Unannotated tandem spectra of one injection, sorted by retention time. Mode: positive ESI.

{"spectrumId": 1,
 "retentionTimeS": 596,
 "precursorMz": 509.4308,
 "mz_values": [110.0691,121.1021,122.1061,123.1164,136.0954,149.0274,151.0337,167.0887,177.1093,225.1039,228.2283,236.1764,240.2599,253.2708,254.2500,256.2636,257.2662,257.3013,274.2775,283.2683,284.3045,294.2528,310.0352,311.3071,355.1918,381.2869,410.4749,453.7964,457.3987,461.3097,468.3253,475.2206,479.1678,494.3328,507.2887,507.3762],
 "intensity_values": [560,504,644,999,504,504,457,448,541,476,383,392,383,429,579,803,401,551,504,476,560,373,392,560,523,401,486,429,579,672,392,672,439,532,476,504]}

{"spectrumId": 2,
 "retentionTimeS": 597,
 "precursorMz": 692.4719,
 "mz_values": [117.0715,164.0701,184.0769,200.1233,210.0693,211.0674,231.0897,231.1441,242.1520,262.1735,267.1374,313.1857,313.2772,322.2098,340.2103,345.1997,359.3429,366.2452,379.3092,419.2315,440.4128,498.3407,501.3574,502.3593,571.3892,577.5257,580.3398,610.4633,632.4492,633.4482,679.4576,689.4393,689.5146,690.4719,690.5170,692.4670],
 "intensity_values": [100,105,351,118,110,109,109,101,121,119,130,101,101,119,286,109,103,103,119,98,101,132,101,123,101,114,154,279,570,186,101,129,161,134,214,999]}

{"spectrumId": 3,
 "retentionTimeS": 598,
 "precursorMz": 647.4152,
 "mz_values": [81.0751,88.0454,120.0825,128.0344,128.0591,161.0995,175.1172,179.0932,180.1509,183.1031,231.1622,235.1336,242.0870,252.2633,252.2830,263.1277,263.2560,264.2671,265.1300,281.1425,282.1381,290.2389,297.1886,331.0799,343.2082,368.1803,382.3855,391.2641,436.2552,475.2621,535.2886,538.3326,617.4906,645.4496,645.5020,647.4189],
 "intensity_values": [100,112,100,105,127,103,109,109,122,109,100,365,133,152,140,313,114,344,96,277,140,112,114,95,112,103,98,114,109,109,96,141,129,145,160,999]}

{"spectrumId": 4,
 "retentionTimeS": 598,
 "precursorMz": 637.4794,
 "mz_values": [101.0619,119.0478,186.9481,205.1364,208.1405,223.1440,236.2767,251.1357,252.1201,258.1113,264.2678,265.1581,269.1500,274.1387,294.1397,310.3077,311.1635,311.2950,312.1664,324.2218,324.3221,325.1388,353.2083,363.2606,364.2658,381.2714,382.2724,392.2438,423.2841,441.2996,442.3007,466.3366,479.3365,525.3598,577.4542,634.6122],
 "intensity_values": [248,245,207,379,238,234,217,279,220,234,802,214,431,262,238,262,251,203,327,203,207,207,424,307,203,648,303,224,582,379,276,334,207,248,999,303]}

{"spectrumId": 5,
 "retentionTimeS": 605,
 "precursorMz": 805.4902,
 "mz_values": [117.0920,131.0327,146.9794,149.0596,164.1208,184.0716,219.1219,219.1770,233.1739,244.1696,271.1482,312.9145,323.1888,365.1879,415.1737,415.2517,416.1776,471.2364,472.2419,473.2342,527.3016,528.3023,529.3071,563.2223,564.2324,581.2375,584.2514,619.2832,620.3011,637.3143,638.3035,675.3508,676.3441,731.4142,732.4167,749.4995],
 "intensity_values": [119,79,110,221,70,611,73,115,102,77,80,73,82,92,999,64,375,899,209,98,649,219,91,183,125,225,91,285,125,69,73,219,95,168,78,84]}

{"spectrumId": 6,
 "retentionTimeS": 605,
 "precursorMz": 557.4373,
 "mz_values": [87.0465,107.0511,185.1528,211.0671,257.2589,265.2695,267.0103,277.1184,283.1469,283.2740,298.2892,300.1425,307.3112,341.3138,349.1883,352.2335,363.1660,367.2611,400.3753,404.3188,415.2233,427.6901,430.9357,445.2352,501.4235,502.4299,515.3126,533.3416,554.4292,554.5509,555.2767,555.3704,557.4384],
 "intensity_values": [92,44,58,56,53,60,64,58,46,51,58,63,58,47,55,70,149,55,70,53,37,41,55,56,54,60,40,61,49,49,71,85,999]}

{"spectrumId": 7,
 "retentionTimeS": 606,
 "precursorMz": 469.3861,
 "mz_values": [102.0895,121.0821,149.1313,191.1761,193.0994,212.2413,231.9636,242.2878,254.2517,268.2950,269.8797,270.2457,271.2497,275.0739,280.9370,294.1564,311.9694,312.2960,330.9566,335.9112,356.3005,375.3278,378.0825,386.2703,387.0638,416.4152,424.3136,425.3111,448.2731,451.2240,455.5116,461.4321,466.5330,467.3694,467.5362,469.3862],
 "intensity_values": [12,12,18,17,12,11,11,12,16,13,15,34,13,13,12,12,16,13,11,15,12,12,16,14,15,14,15,12,14,11,12,15,117,15,58,999]}

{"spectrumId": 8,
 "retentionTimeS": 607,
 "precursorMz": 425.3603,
 "mz_values": [79.0545,93.0711,106.0827,147.0848,156.1003,171.0220,181.0538,184.2076,201.0777,211.0240,219.0309,219.1045,226.2202,243.0591,254.2868,272.2986,274.7709,281.2939,299.1347,308.3425,308.8107,308.9854,321.1829,359.9912,382.3271,404.9510,423.3440,423.3727,425.3597],
 "intensity_values": [52,34,31,23,27,40,55,24,36,35,30,28,28,20,32,27,36,35,26,22,25,21,26,33,18,26,22,19,999]}

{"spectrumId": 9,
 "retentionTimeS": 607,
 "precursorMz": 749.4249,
 "mz_values": [70.9993,87.0448,97.1047,98.9903,118.0911,121.0953,125.0025,146.0884,149.0598,161.1348,163.1115,166.1364,184.0735,184.1212,186.0746,229.1416,260.1688,291.2150,309.3105,334.1664,341.3105,350.1477,415.1768,471.2321,493.3422,500.3207,527.3038,528.2993,556.5475,563.2308,569.2907,605.5496,606.5591,607.5593,694.5019,747.4988],
 "intensity_values": [103,114,121,112,109,116,103,109,209,100,102,118,999,134,192,141,116,105,103,109,116,112,297,198,127,114,129,212,102,109,102,537,258,201,105,103]}

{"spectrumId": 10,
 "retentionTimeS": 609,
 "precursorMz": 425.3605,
 "mz_values": [107.0882,109.0659,124.9981,130.0758,149.1314,153.0137,166.1287,171.1624,191.1461,191.1818,195.0241,205.1914,215.0773,233.0428,248.7666,254.1600,257.2624,277.0856,294.7570,317.3398,321.0938,333.3188,351.2235,357.0779,361.1576,371.2647,383.2449,411.9331,421.9627,423.6877,425.3604],
 "intensity_values": [38,29,33,23,31,33,24,22,31,35,31,20,31,37,36,33,29,29,28,34,34,25,25,36,39,36,22,25,23,22,999]}

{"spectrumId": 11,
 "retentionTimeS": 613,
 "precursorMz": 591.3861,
 "mz_values": [151.0772,152.0708,177.0902,179.1277,195.1047,211.0597,211.0932,213.0761,247.0951,285.1441,303.1471,307.1115,309.3266,310.3104,311.3050,328.3274,335.2116,367.1397,419.2407,474.3025,479.2663,480.2702,481.2846,482.2914,531.3675,532.3715,533.3845,534.3749,552.3591,554.4997,588.5488,589.3594,589.3687,589.4241,589.5571,591.3856],
 "intensity_values": [108,66,128,67,69,242,90,191,84,72,86,85,136,228,139,99,122,95,224,73,105,125,78,67,235,180,181,70,123,73,396,114,87,144,124,999]}

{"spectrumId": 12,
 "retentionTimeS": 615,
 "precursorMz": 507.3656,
 "mz_values": [98.9804,125.1315,132.0808,173.0897,193.0441,227.2020,229.2320,242.2757,243.2854,254.2540,256.2583,256.3101,256.9884,257.2657,268.2659,282.2834,283.1540,309.3280,324.3237,325.3288,326.3335,361.7964,370.3270,374.9124,375.3282,384.2809,393.2326,395.2417,396.2262,406.4285,428.8219,457.2830,504.2828,504.3752,505.3422,507.3635],
 "intensity_values": [138,152,195,184,127,190,141,154,108,279,260,111,108,152,141,268,141,133,116,176,119,116,165,171,108,119,190,390,122,152,144,130,300,149,336,999]}

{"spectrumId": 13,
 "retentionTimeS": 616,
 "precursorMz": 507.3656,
 "mz_values": [136.1160,161.1323,174.8622,191.1406,207.0922,215.1765,221.2814,222.9790,241.1044,254.2469,256.2639,268.2594,275.2654,283.1406,284.2991,324.8843,334.8013,339.3157,353.3167,375.3551,388.2266,392.3146,395.2455,395.2968,395.4273,397.2398,421.1466,459.3214,460.4340,463.2150,467.3656,467.5676,489.4294,496.1146,504.1564,507.3658],
 "intensity_values": [388,311,235,355,268,295,268,295,251,480,535,273,246,268,273,240,251,300,366,360,349,284,360,371,306,257,306,284,240,284,311,246,251,426,339,999]}

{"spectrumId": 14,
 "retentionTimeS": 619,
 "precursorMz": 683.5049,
 "mz_values": [100.1138,117.0929,124.0859,166.1003,205.0821,207.0976,224.0932,234.1490,251.0925,260.1300,279.1605,306.1318,308.1511,309.1543,310.1529,321.0921,325.1670,335.2166,346.1807,385.1224,400.2241,456.1947,470.3391,502.3140,511.2632,514.3167,516.3289,519.3635,519.4019,520.3677,558.1799,567.3213,574.3251,626.4514,645.3742,665.4665],
 "intensity_values": [228,132,132,164,141,146,166,139,310,132,134,200,999,189,137,132,152,207,146,130,132,152,143,134,273,305,203,794,391,310,150,171,139,237,239,155]}

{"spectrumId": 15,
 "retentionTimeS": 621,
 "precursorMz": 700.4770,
 "mz_values": [65.9599,184.0742,225.0752,292.1512,302.1394,320.1531,321.1502,589.3527,640.4543,641.4643,700.4750],
 "intensity_values": [50,999,42,52,43,110,95,47,55,56,533]}

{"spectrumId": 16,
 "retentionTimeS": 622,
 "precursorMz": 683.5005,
 "mz_values": [92.9295,117.0912,151.0926,165.1160,165.9524,166.0966,204.0744,205.0866,227.2295,232.1381,233.0836,269.1007,292.2954,303.1611,307.1431,308.1498,309.1519,320.1443,322.2105,363.1749,391.2845,422.2660,481.3112,511.2589,514.3133,519.0079,519.3667,520.3717,572.3792,573.3641,618.5100,627.4905,645.3699,666.4899,681.4503,683.4982],
 "intensity_values": [157,160,166,225,185,151,183,240,180,160,260,151,166,180,154,374,183,157,163,205,180,157,191,277,168,163,888,488,160,157,177,163,599,154,203,999]}

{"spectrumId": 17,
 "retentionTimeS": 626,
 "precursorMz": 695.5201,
 "mz_values": [87.0411,133.9769,173.0583,175.1344,186.1227,201.1256,211.0587,215.2727,228.0207,228.1385,229.1451,246.1478,256.1327,269.1000,274.1440,275.1458,278.1422,284.1323,285.1981,292.1559,294.2010,302.1356,310.3217,320.1496,320.2147,321.1532,360.2629,377.2060,432.2784,519.3630,528.3311,588.3527,640.4535,687.8618,691.4544,692.4681],
 "intensity_values": [60,58,58,57,57,88,55,57,58,84,67,117,199,70,213,71,60,76,55,203,55,125,59,999,56,297,53,70,63,68,75,62,111,54,58,65]}

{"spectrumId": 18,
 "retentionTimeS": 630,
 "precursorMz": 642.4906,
 "mz_values": [135.0776,153.0565,161.0691,163.0744,177.1115,181.0501,181.0856,192.0788,193.0854,194.8880,207.0635,209.0834,235.0601,253.0712,254.0730,255.0798,264.2663,268.2983,271.1123,272.1673,291.2047,294.1327,333.3441,340.2975,346.2787,451.3044,467.3882,475.2973,535.3192,621.6613,625.5034,634.1838,639.1443,640.3947,640.4313,640.9216],
 "intensity_values": [105,157,114,146,111,450,116,118,120,105,389,264,306,999,125,107,136,103,107,133,111,182,112,120,221,118,142,109,136,103,105,100,103,123,105,125]}

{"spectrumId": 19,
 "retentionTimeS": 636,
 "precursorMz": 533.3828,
 "mz_values": [107.0862,116.8823,160.0817,219.1708,220.1709,264.2664,267.1892,268.2951,281.2949,282.2793,283.2804,299.3039,310.3168,363.1739,417.0931,485.2998,530.4286,531.3411,531.3867,533.3860],
 "intensity_values": [46,41,61,46,73,46,46,46,203,999,91,335,54,41,42,43,51,60,44,165]}

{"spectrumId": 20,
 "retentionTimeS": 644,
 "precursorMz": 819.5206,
 "mz_values": [105.0878,112.1241,117.0929,125.0846,184.0724,256.9594,264.2616,265.2741,277.1088,283.1164,311.2746,323.1112,325.1313,344.2360,349.1327,354.3034,371.3793,374.1695,445.2647,449.2374,638.6196,647.3467,656.6250,668.3878,687.5223,747.2090,756.5315,757.5359,759.4966,761.5551,815.5454,816.5587,816.6631,816.8335,817.5582,819.5209],
 "intensity_values": [69,81,92,83,189,66,87,75,64,140,69,184,72,64,126,72,77,67,80,73,101,76,95,71,69,73,86,68,116,64,64,269,81,73,179,999]}

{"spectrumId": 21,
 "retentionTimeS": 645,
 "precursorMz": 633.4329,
 "mz_values": [95.0820,109.1241,122.1014,139.0749,221.1425,224.0638,229.1537,240.8915,250.2511,263.2592,264.2693,264.3214,265.2718,280.2946,282.2759,283.2912,332.2564,339.2864,353.9148,405.3352,410.1720,434.0947,477.3193,486.2945,521.3104,522.3176,522.3652,522.4405,523.3041,533.3239,566.5764,571.3607,623.4373,631.3987,631.4052,633.4314],
 "intensity_values": [73,103,74,103,107,86,82,102,166,76,344,118,103,94,165,81,94,86,77,73,87,76,84,77,100,98,89,77,87,79,77,82,74,171,294,999]}

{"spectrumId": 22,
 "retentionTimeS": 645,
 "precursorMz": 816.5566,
 "mz_values": [87.0596,99.0833,124.0853,184.0741,200.1326,233.1703,254.1537,264.2718,282.2809,287.0845,305.1014,323.1117,325.3037,342.1704,362.1633,367.2159,370.3690,379.1730,435.2317,453.1817,507.3394,600.3960,617.6056,632.6384,647.4214,647.5447,675.5149,688.6285,738.6167,754.5357,756.5452,759.5055,760.5060,813.5646,814.5485,816.5601],
 "intensity_values": [111,131,122,289,113,135,128,146,126,120,297,490,116,111,111,116,115,188,115,133,156,135,131,118,176,115,182,113,139,115,124,158,141,263,712,999]}

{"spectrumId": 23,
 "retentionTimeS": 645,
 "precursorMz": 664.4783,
 "mz_values": [85.1010,87.0466,93.0692,132.0991,135.1206,220.1385,252.2725,264.2705,265.2692,278.1356,282.2783,288.1228,292.2064,306.1320,334.2001,343.1529,349.2482,364.3531,369.3369,380.2064,392.1768,430.2433,436.2635,448.3914,496.2706,534.4768,549.4144,550.3752,551.3831,552.3538,573.5294,604.4507,645.6422,661.4720,662.4977,664.4769],
 "intensity_values": [138,169,134,112,169,150,154,388,134,128,183,136,136,158,195,128,120,120,116,193,122,114,284,114,173,181,114,223,169,144,112,112,118,195,761,999]}

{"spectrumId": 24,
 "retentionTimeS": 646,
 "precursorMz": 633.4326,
 "mz_values": [67.9803,128.0748,156.0779,163.1495,175.1434,193.1216,235.0956,241.0657,242.1766,249.1053,252.2644,253.1043,262.1797,264.2694,282.2842,315.2186,323.2881,336.2029,349.1626,351.1005,399.2349,409.1879,419.1498,424.9938,465.2534,476.2946,520.3205,521.3084,522.3062,541.6836,577.3582,578.3616,618.6251,631.4012,631.5087,633.4335],
 "intensity_values": [87,78,104,92,80,95,98,80,110,98,139,75,74,316,149,81,101,75,75,83,113,178,87,75,122,78,84,439,115,78,149,75,78,130,75,999]}

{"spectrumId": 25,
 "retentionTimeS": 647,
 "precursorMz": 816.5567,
 "mz_values": [97.0283,125.0736,137.1359,155.1158,157.1003,159.1399,184.0755,203.1236,216.1514,229.1416,245.0776,261.1700,264.2701,282.2792,293.1729,305.1004,320.1441,323.1143,351.1787,362.1581,453.2542,479.2361,509.3848,524.2365,613.5350,638.6014,705.4345,738.5568,756.5414,759.5079,760.5076,812.5216,813.5516,813.6774,814.5468,816.5547],
 "intensity_values": [144,117,201,150,137,137,334,144,140,129,146,137,347,129,162,260,135,618,131,197,176,119,133,152,146,146,129,121,195,336,260,125,252,187,472,999]}

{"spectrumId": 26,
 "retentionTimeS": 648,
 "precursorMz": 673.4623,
 "mz_values": [97.9705,105.0717,179.0668,203.1239,235.0898,235.1294,239.1271,241.1046,264.2647,291.3238,296.0692,321.8248,337.0950,338.2768,372.2846,388.3209,405.2234,501.3577,509.3297,535.4703,537.5284,561.3533,562.3547,571.3896,576.5090,580.8366,617.5207,619.3646,655.3382,657.4936,669.9210,670.4720,671.3525,671.4297,671.4945,673.4620],
 "intensity_values": [173,120,124,116,111,137,96,92,103,124,88,92,98,126,154,118,150,107,124,94,94,171,107,98,92,101,92,101,103,88,109,101,94,96,137,999]}

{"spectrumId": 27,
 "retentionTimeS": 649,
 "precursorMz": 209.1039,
 "mz_values": [83.0578,107.0657,109.0515,121.0845,121.1151,122.0862,124.0844,131.0458,132.0627,148.0922,150.0674,151.0652,152.0662],
 "intensity_values": [118,166,132,129,120,129,150,145,107,118,999,98,129]}

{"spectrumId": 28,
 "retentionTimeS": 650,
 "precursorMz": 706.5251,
 "mz_values": [84.0809,184.0740,185.0754,185.1289,186.2042,193.1163,199.1096,234.1429,242.2790,243.1616,255.7568,306.1389,326.1794,342.2039,348.1164,365.7245,370.9511,371.0659,392.2953,436.2721,465.3270,471.0993,471.3495,474.3581,482.2725,484.2893,577.5309,594.3976,594.4931,595.4199,605.5590,641.5095,703.4497,703.5172,703.5782,706.5238],
 "intensity_values": [69,999,81,66,48,48,66,53,53,65,63,78,57,59,61,56,56,50,55,80,53,51,53,57,51,49,59,119,57,50,61,74,86,94,73,491]}

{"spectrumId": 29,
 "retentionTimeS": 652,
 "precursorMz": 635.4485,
 "mz_values": [87.0391,107.0881,137.1731,175.1354,177.1272,209.1124,219.0601,248.8855,250.2516,252.2682,261.1731,264.2683,265.2747,280.2577,283.2874,397.3542,409.1811,411.2018,449.2626,465.2402,485.3168,506.5376,510.9135,515.5925,521.3080,522.3175,523.3184,524.3180,578.4520,597.5492,616.6010,618.6210,633.3613,633.4354,633.5469,635.4465],
 "intensity_values": [73,56,72,71,68,68,80,59,66,103,60,479,93,72,61,61,125,63,59,59,70,61,62,65,321,161,180,86,59,58,66,60,91,684,65,999]}

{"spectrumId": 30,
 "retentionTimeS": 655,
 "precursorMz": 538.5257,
 "mz_values": [71.0611,71.9857,88.0732,96.0827,109.1093,123.1224,137.1310,177.1561,192.0371,241.8359,256.2620,264.1301,264.2679,265.2696,281.0765,281.2923,282.2794,283.2202,283.2835,283.3488,285.2950,299.3054,300.3102,310.3095,314.3116,328.2890,391.3535,426.8044,436.3536,453.7900,489.8020,499.2694,500.4040,536.5063,536.5742,538.5225],
 "intensity_values": [59,48,52,56,75,56,48,54,51,61,54,63,509,153,59,198,999,55,340,63,48,146,84,80,51,51,55,83,54,54,51,48,51,77,233,78]}

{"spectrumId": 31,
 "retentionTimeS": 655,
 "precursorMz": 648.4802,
 "mz_values": [101.0696,131.0842,133.1059,189.1637,190.1548,193.0411,199.1201,211.0697,253.2665,258.1491,258.8201,261.1759,263.1231,264.2675,277.1809,286.1462,304.1533,305.1605,322.1625,332.2193,350.1585,378.2240,406.2228,409.2455,419.2292,434.2917,435.2818,443.2320,491.3573,521.3311,537.2672,561.4857,593.3289,597.4123,630.0195,645.4684],
 "intensity_values": [225,212,235,193,196,202,206,209,199,215,196,414,206,999,206,578,556,357,273,402,193,678,254,238,235,488,196,222,363,212,305,196,263,238,212,212]}

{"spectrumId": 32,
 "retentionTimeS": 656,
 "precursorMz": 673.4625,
 "mz_values": [87.0464,162.9944,193.0797,209.1104,215.1759,255.0665,280.0909,282.1907,312.3073,350.2436,370.8885,391.2787,419.2669,427.2991,431.2033,431.2818,441.2505,446.2293,450.2020,477.3180,484.3576,559.5562,561.3419,562.3309,563.7159,573.5327,577.4989,631.4023,670.3719,670.4838,671.2523,671.3798,671.4518,671.5054,671.5728,673.4616],
 "intensity_values": [72,73,66,79,83,88,72,91,70,94,58,77,61,60,69,65,79,61,87,64,70,64,102,83,69,69,77,60,85,58,65,999,58,64,60,473]}

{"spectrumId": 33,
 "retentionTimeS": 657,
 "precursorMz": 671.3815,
 "mz_values": [93.0231,148.0772,203.1263,233.0790,234.9765,235.0984,261.0799,279.0815,281.1102,283.0466,284.2854,292.9677,297.0939,298.1107,304.1507,319.2581,327.1056,333.1952,337.0890,357.2729,363.1812,371.1686,390.2302,406.2557,431.2205,445.2772,468.9779,501.3122,560.4084,561.3300,584.8955,595.3452,616.5566,668.6036,669.4507,671.3814],
 "intensity_values": [130,125,86,99,162,164,86,220,108,101,110,114,101,93,104,125,140,88,104,110,91,80,99,95,91,110,149,84,101,317,88,91,93,82,106,999]}

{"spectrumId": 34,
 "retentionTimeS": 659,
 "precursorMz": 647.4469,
 "mz_values": [174.1005,189.0902,190.1249,211.0605,229.0720,230.0767,233.0881,251.0472,264.2665,264.3275,279.0883,279.2318,282.2777,286.1443,294.1324,304.1582,305.1985,323.1842,369.1034,378.2279,379.2390,407.2098,417.3039,423.1947,462.2789,475.3040,479.2619,490.3580,530.7235,535.3210,536.3222,536.3666,564.4909,587.4284,624.8717,647.4470],
 "intensity_values": [54,56,50,108,166,62,48,45,174,46,50,48,203,142,55,114,46,45,48,45,48,49,46,58,75,81,51,48,45,161,97,58,47,78,48,999]}

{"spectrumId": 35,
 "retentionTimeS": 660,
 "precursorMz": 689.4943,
 "mz_values": [124.1238,135.1204,149.0536,153.0553,153.1340,165.0950,173.1156,179.1063,195.0961,221.1303,223.0648,265.2689,268.1288,287.0134,298.0729,304.9451,357.0663,429.3731,464.2289,465.3388,467.3907,477.3447,489.3672,517.3860,534.5082,549.4742,576.3551,606.9936,618.5869,619.3138,619.5339,652.6121,686.3864,686.5426,687.5015,689.4909],
 "intensity_values": [104,82,91,97,88,86,104,86,97,99,84,119,108,112,84,114,86,101,99,101,93,89,91,116,88,142,84,101,106,97,88,134,104,104,110,999]}

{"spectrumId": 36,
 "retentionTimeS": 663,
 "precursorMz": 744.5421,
 "mz_values": [97.1027,124.9447,163.0811,163.1496,164.0115,184.0771,191.1846,203.1435,233.9146,240.2410,251.0914,263.2399,267.2673,277.2180,307.2826,309.1335,463.3261,512.2502,603.5307,604.5383,605.5539,606.5440,609.4357,631.3939,632.4008,657.3391,675.3547,684.5131,686.4445,687.4885,701.4311,740.5635,742.5265,742.6124,742.6548,744.5337],
 "intensity_values": [144,158,153,133,123,304,142,126,142,123,197,162,171,140,137,130,153,167,859,153,249,146,158,146,226,126,187,165,126,176,137,126,640,158,144,999]}

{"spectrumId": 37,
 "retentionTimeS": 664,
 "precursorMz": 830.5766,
 "mz_values": [87.0487,146.9863,148.9352,159.1403,180.9659,184.8966,185.0750,202.1676,233.1799,234.2278,260.1597,295.1144,299.2763,305.1544,314.1368,314.1650,337.1375,350.1606,392.1789,525.3306,559.3660,573.3496,601.3522,656.3978,658.4228,659.4367,768.5502,769.4811,769.5517,770.5934,771.6092,772.5732,774.5304,827.6237,828.5609,830.5777],
 "intensity_values": [65,62,65,72,72,62,65,67,62,83,66,180,64,68,101,74,128,67,95,75,67,64,63,62,86,105,84,74,99,74,64,66,104,123,543,999]}

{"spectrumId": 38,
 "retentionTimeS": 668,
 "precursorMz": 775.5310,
 "mz_values": [83.0578,105.0698,159.1150,162.1357,175.1015,184.0693,197.0765,203.1691,218.9164,224.0966,235.0958,253.0996,259.1504,305.1678,309.0800,309.1079,338.1232,391.2760,405.1873,411.2680,438.9124,487.3166,577.5259,593.0154,596.2923,631.5491,647.5551,648.4507,660.3651,663.4077,669.0314,681.5787,717.4422,721.5004,773.5908,775.5331],
 "intensity_values": [124,139,149,159,192,303,134,146,116,156,119,151,134,124,131,154,144,119,121,116,182,149,131,116,144,114,166,111,159,111,169,139,111,136,114,999]}

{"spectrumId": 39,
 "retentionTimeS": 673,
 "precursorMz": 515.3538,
 "mz_values": [82.9437,144.8849,149.0247,176.0656,181.0486,184.8855,191.1517,193.8684,218.0702,224.0371,239.0195,256.2618,257.2595,264.2652,274.2705,282.2736,284.2676,289.8633,291.7888,304.7791,304.9804,311.2856,328.2541,381.7897,408.1056,469.3126,500.5212,509.5798,511.3189,512.3713,512.4343,512.5042,512.5423,513.4067,513.4382,515.3578],
 "intensity_values": [105,111,114,101,101,120,112,111,107,114,116,101,99,97,126,204,268,163,126,111,109,124,109,109,95,206,99,101,167,101,103,134,122,132,112,999]}

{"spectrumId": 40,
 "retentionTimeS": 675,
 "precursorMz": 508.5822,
 "mz_values": [97.1008,113.1390,130.1257,133.0902,136.0394,142.1628,172.0817,213.0415,216.9237,228.2288,239.0900,243.2823,254.2500,255.2545,256.2668,257.2743,268.3082,270.3177,282.2883,283.2643,284.2992,285.3256,287.1484,308.3175,325.1495,353.2344,386.3957,424.8055,466.4077,468.4190,506.1266,506.2384,506.3189,506.5078,506.5739,508.5748],
 "intensity_values": [91,129,85,115,103,83,75,95,99,157,85,75,119,99,301,139,81,127,182,117,109,85,91,101,85,103,101,83,107,85,79,113,79,145,101,999]}

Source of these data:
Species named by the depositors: Homo sapiens
Mass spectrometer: maXis
Preparation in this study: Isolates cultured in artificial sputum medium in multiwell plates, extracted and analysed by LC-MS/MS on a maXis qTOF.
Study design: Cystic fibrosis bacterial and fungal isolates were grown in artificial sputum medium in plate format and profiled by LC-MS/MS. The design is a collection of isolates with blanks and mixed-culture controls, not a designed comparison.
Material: culture
Medium: artificial sputum medium
Study: CF Strains ASM Media
